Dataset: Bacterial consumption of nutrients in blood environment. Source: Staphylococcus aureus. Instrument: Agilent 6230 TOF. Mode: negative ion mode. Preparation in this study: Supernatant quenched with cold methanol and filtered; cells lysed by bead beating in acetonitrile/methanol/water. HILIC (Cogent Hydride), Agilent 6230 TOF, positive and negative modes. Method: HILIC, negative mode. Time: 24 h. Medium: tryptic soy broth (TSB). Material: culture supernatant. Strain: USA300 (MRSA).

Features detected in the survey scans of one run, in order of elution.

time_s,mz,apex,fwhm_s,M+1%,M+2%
420,688.832,1.0e4,26,53,-
420,267.092,6.2e3,12,-,-
420,265.129,5.4e3,18,-,-
420,312.131,5.2e3,13,-,-
421,381.085,3.8e4,10,17,-
421,311.133,2.4e4,14,-,-
421,313.097,2.0e4,9,22,-
421,617.277,7.0e3,15,43,-
421,1038.000,5.6e3,30,-,-
422,211.082,2.3e4,14,15,-
422,400.908,2.3e4,33,-,-
422,226.080,1.3e4,12,-,-
422,396.125,9.8e3,10,29,-
422,840.782,5.7e3,22,-,-
423,279.070,3.7e4,12,-,-
423,305.078,2.1e4,35,-,-
423,620.845,1.4e4,24,16,22
423,688.328,1.1e4,12,-,-
423,345.175,6.4e3,19,-,-
424,337.150,2.5e4,7,20,-
424,332.921,2.4e4,30,-,-
424,650.387,1.8e4,8,31,-
424,405.139,1.7e4,8,-,-
424,349.170,1.6e4,8,23,-
424,552.857,1.4e4,20,-,-
424,511.256,1.3e4,7,-,-
424,666.345,1.1e4,21,41,-
424,704.807,8.4e3,19,-,-
424,772.794,8.3e3,19,24,-
424,718.374,8.2e3,6,39,-
424,417.160,6.8e3,8,-,-
424,442.170,6.7e3,7,-,-
424,165.074,6.4e3,22,-,-
425,420.149,3.0e4,9,28,-
425,416.882,1.6e4,11,-,-
425,306.156,1.5e4,8,-,-
425,484.870,1.3e4,19,-,-
425,349.111,1.1e4,8,-,-
425,568.832,1.1e4,7,-,-
425,205.074,9.2e3,6,-,-
425,636.819,9.0e3,9,-,-
425,720.780,8.4e3,6,-,-
425,788.768,7.0e3,7,-,-
426,352.161,4.0e4,6,18,-
426,348.895,1.9e4,16,-,-
426,500.844,1.2e4,8,-,-
426,652.793,1.0e4,6,-,-
426,442.226,8.4e3,8,-,-
426,736.753,7.7e3,8,-,-
426,804.742,7.2e3,8,-,-
426,148.051,6.5e3,6,-,-
426,872.728,5.6e3,4,-,-
427,432.856,1.5e4,24,-,-
427,584.805,9.5e3,13,-,-
427,281.124,8.8e3,12,-,-
427,668.766,8.7e3,12,-,-
427,820.716,6.1e3,11,-,-
428,280.907,3.1e4,20,-,-
428,516.818,1.4e4,78,-,-
428,600.779,1.3e4,18,-,-
428,752.728,9.3e3,12,-,-
428,518.817,5.7e3,21,-,-
428,602.778,5.2e3,15,-,-
429,321.052,2.5e4,43,15,-
429,364.869,2.5e4,97,-,-
429,448.830,2.1e4,91,-,-
429,616.753,1.4e4,94,15,-
429,684.740,1.2e4,17,24,51
429,768.702,1.1e4,13,23,-
429,852.663,8.3e3,16,36,57
429,405.014,7.7e3,21,-,-
429,836.690,7.1e3,13,-,-
429,366.867,7.0e3,20,-,-
429,450.829,6.9e3,94,-,-
429,282.906,5.8e3,21,-,-
429,705.305,5.3e3,33,47,-
430,532.791,1.7e4,92,-,-
430,920.651,5.3e3,13,-,-
431,786.678,5.2e3,7,-,-
432,936.625,5.8e3,11,-,-
433,198.016,1.3e4,12,-,-
434,251.099,7.5e3,26,-,-
434,160.060,7.5e3,10,-,-
434,534.790,7.2e3,93,-,-
435,114.054,2.2e4,12,-,-
435,182.043,1.7e4,19,-,-
435,266.003,8.9e3,17,-,-
436,250.028,8.3e3,25,-,-
436,602.862,5.9e3,16,-,-
436,770.783,5.6e3,15,-,-
436,518.902,5.4e3,19,-,-
437,450.916,8.9e3,16,-,-
437,1021.644,7.1e3,39,-,-
437,702.796,6.1e3,19,-,-
438,215.006,3.5e4,14,10,11
438,199.032,3.5e4,15,-,-
438,298.968,1.4e4,15,-,-
438,366.954,9.7e3,15,-,-
438,534.876,7.6e3,18,-,-
438,618.836,7.5e3,16,-,-
438,550.851,6.4e3,15,-,-
438,786.754,5.3e3,17,-,-
439,382.929,1.0e4,17,-,-
439,204.974,5.8e3,18,-,-
440,282.993,1.3e4,16,-,-
440,466.889,7.3e3,16,-,-
441,201.087,6.5e3,30,-,-
442,1037.994,5.7e3,16,-,-
443,267.017,5.4e3,12,-,-
447,879.141,2.5e4,10,34,29
447,963.103,1.5e4,11,38,33
447,947.129,1.2e4,11,35,29
448,665.214,3.2e4,10,28,11
448,863.168,1.5e4,11,35,21
448,1047.066,8.1e3,12,-,-
448,785.153,5.7e3,10,39,61
449,779.206,1.8e4,10,39,-
449,1031.090,8.9e3,12,47,38
449,701.192,7.4e3,12,-,-
449,1115.051,5.2e3,13,48,-
454,1037.997,5.3e3,16,-,-
456,213.045,6.7e3,14,-,-
456,345.176,5.6e3,41,-,-
457,240.087,5.9e3,132,-,-
459,145.061,1.6e4,14,-,-
463,1021.643,6.6e3,6,-,-
464,652.373,9.9e3,34,-,-
464,770.701,5.5e3,61,-,-
468,420.151,6.9e3,75,-,-
470,192.076,1.2e4,55,-,-
470,791.334,5.7e3,34,52,-
474,753.378,5.2e3,33,-,-
475,387.149,3.7e4,38,-,-
476,700.714,1.2e4,64,22,-
476,214.918,9.7e3,72,-,-
476,868.637,7.9e3,59,-,-
477,466.803,6.7e3,67,-,-
478,650.387,4.6e4,20,40,-
478,734.348,2.1e4,19,-,-
478,718.373,7.1e3,20,41,-
479,382.841,7.9e3,93,-,-
479,306.073,7.5e3,91,29,-
479,818.310,6.2e3,20,38,33
479,786.676,6.0e3,62,-,-
480,811.419,6.7e3,15,55,-
481,849.375,8.6e3,14,51,-
481,735.352,8.2e3,20,51,-
481,299.151,5.2e3,15,-,-
482,380.842,2.3e4,94,-,-
482,90.146,5.7e3,21,-,-
482,606.725,5.6e3,75,-,-
487,548.765,1.2e4,61,-,-
487,632.727,8.9e3,64,-,-
487,510.204,8.5e3,34,-,-
487,298.880,8.4e3,69,-,-
487,716.689,6.2e3,55,-,-
488,426.235,2.5e4,27,30,-
488,968.005,1.9e4,163,15,-
488,702.713,6.4e3,71,-,-
488,870.637,5.2e3,61,-,-
489,296.881,3.1e4,95,-,-
489,130.957,2.5e4,104,-,-
490,443.232,1.0e4,29,24,-
490,784.675,8.8e3,66,-,-
490,313.097,7.7e3,18,-,-
491,550.764,5.4e3,69,-,-
492,526.191,1.1e4,30,35,-
492,120.927,9.0e3,98,-,-
492,618.752,7.4e3,69,-,-
493,442.230,3.7e4,35,-,-
493,464.804,1.7e4,68,-,-
494,438.802,6.1e3,90,-,-
495,266.934,6.3e3,14,-,-
496,705.307,7.7e3,44,-,-
496,1098.560,6.8e3,51,69,-
496,270.879,5.5e3,104,-,-
496,454.776,5.2e3,67,-,-
497,216.933,4.6e4,68,10,-
497,299.087,1.4e4,60,-,-
497,129.965,9.2e3,96,-,-
497,690.688,5.2e3,68,-,-
498,202.891,7.0e3,92,-,-
499,704.304,1.9e4,49,-,-
499,187.107,1.3e4,17,-,-
499,301.001,7.6e3,60,-,-
500,367.075,7.4e3,58,-,-
500,286.853,6.1e3,85,-,-
503,218.932,3.9e4,67,-,-
504,198.945,8.7e3,122,-,-
504,1037.992,6.0e3,31,-,-
504,696.392,5.8e3,41,-,-
506,118.930,1.9e4,105,-,-
506,220.933,8.5e3,72,-,-
506,496.182,5.7e3,31,-,-
507,522.763,5.5e3,71,-,-
508,412.219,2.2e4,32,-,-
508,1022.576,5.5e3,5,-,-
509,1021.646,7.0e3,14,-,-
509,370.815,6.6e3,61,-,-
509,354.840,5.5e3,90,-,-
